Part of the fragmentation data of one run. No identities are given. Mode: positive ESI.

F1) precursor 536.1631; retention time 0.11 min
299.0614, 100; 281.0508, 56; 149.0447, 49; 415.0361, 44; 344.9758, 21; 167.0553, 18; 359.0283, 16; 223.0631, 10; 221.0839, 10; 341.0173, 6; 239.0942, 6

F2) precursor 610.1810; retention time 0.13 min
355.0695, 100; 285.0094, 29; 221.0839, 23; 299.0616, 23; 239.0945, 16; 149.0447, 15; 281.0510, 12; 415.0359, 9; 400.9843, 8; 418.9950, 7; 167.0552, 5; 344.9758, 5

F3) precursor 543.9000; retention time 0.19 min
526.2624, 100; 481.4723, 44; 527.2119, 43; 484.0943, 40; 499.0506, 30; 480.2296, 21; 463.5263, 20; 525.4738, 19; 535.3986, 17; 265.2126, 17; 455.3054, 15; 499.8342, 15; 458.9366, 15; 237.2245, 14

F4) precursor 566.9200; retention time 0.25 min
526.1014, 100; 548.5076, 58; 549.5206, 58; 522.3107, 54; 521.3597, 27; 523.4811, 12; 550.4059, 12; 503.5148, 12; 504.4220, 11; 543.9979, 11; 485.4637, 10; 544.8222, 9; 511.4480, 9; 506.5441, 8

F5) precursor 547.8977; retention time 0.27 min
503.4564, 100; 485.4742, 69; 530.5425, 66; 529.6656, 61; 467.4331, 51; 539.9873, 27; 449.4408, 24; 363.1560, 18; 504.4085, 18; 466.6569, 16; 443.7329, 16; 267.2921, 15; 307.2880, 14; 489.4051, 13

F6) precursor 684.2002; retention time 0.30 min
359.0284, 100; 225.0426, 40; 341.0179, 37; 149.0448, 36; 285.0096, 32; 221.0841, 30; 355.0695, 27; 239.0947, 21; 299.0617, 19; 167.0556, 15; 400.9847, 12; 281.0513, 10; 418.9949, 8; 223.0631, 7

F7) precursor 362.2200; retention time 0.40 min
317.3444, 100; 345.3999, 51; 343.7968, 38; 327.3731, 27; 304.2117, 22; 321.1548, 19; 318.3476, 19; 303.1111, 19; 319.1147, 17; 315.9637, 15; 353.4231, 14; 199.2070, 14; 153.0457, 13; 266.9430, 12

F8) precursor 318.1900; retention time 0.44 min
301.2889, 100; 300.2318, 61; 255.1721, 58; 273.2619, 43; 157.1262, 28; 275.1381, 24; 277.0722, 23; 258.2916, 17; 271.9817, 15; 274.0009, 15; 201.1863, 13; 127.0233, 11; 217.0235, 10; 230.2166, 8

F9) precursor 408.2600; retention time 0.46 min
363.3060, 100; 345.3709, 86; 391.3857, 58; 399.9883, 37; 348.2323, 36; 364.0027, 27; 365.1920, 25; 351.1474, 22; 350.4038, 20; 367.2042, 20; 334.3426, 18; 332.7827, 15; 349.4257, 15; 373.3829, 14

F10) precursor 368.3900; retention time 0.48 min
350.3536, 100; 327.1846, 36; 351.3517, 29; 323.3533, 26; 308.1467, 24; 325.1697, 11; 210.2376, 10; 268.1951, 8; 236.1174, 7; 331.2335, 7; 228.9944, 7; 257.1814, 6; 222.2393, 5; 339.3053, 5

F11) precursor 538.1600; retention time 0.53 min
301.0584, 100; 299.0615, 85; 149.0447, 77; 417.0343, 76; 281.0508, 50; 283.0477, 48; 300.0623, 42; 346.9741, 31; 167.0553, 24; 151.0414, 20; 361.0253, 20; 282.0515, 19; 223.0648, 12; 344.9758, 11

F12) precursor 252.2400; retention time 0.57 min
138.1497, 100; 153.1631, 94; 235.2632, 18; 113.1413, 17; 181.0640, 16; 153.8499, 8

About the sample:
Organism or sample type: Homo sapiens
MS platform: LTQ Orbitrap Velos
Sample: treatment: icMERS-CoV infection; time: 24 h; method: lipidomics LC-MS/MS positive mode, HSS T3 column, LTQ Orbitrap Velos; material: primary human airway epithelial cells
Project: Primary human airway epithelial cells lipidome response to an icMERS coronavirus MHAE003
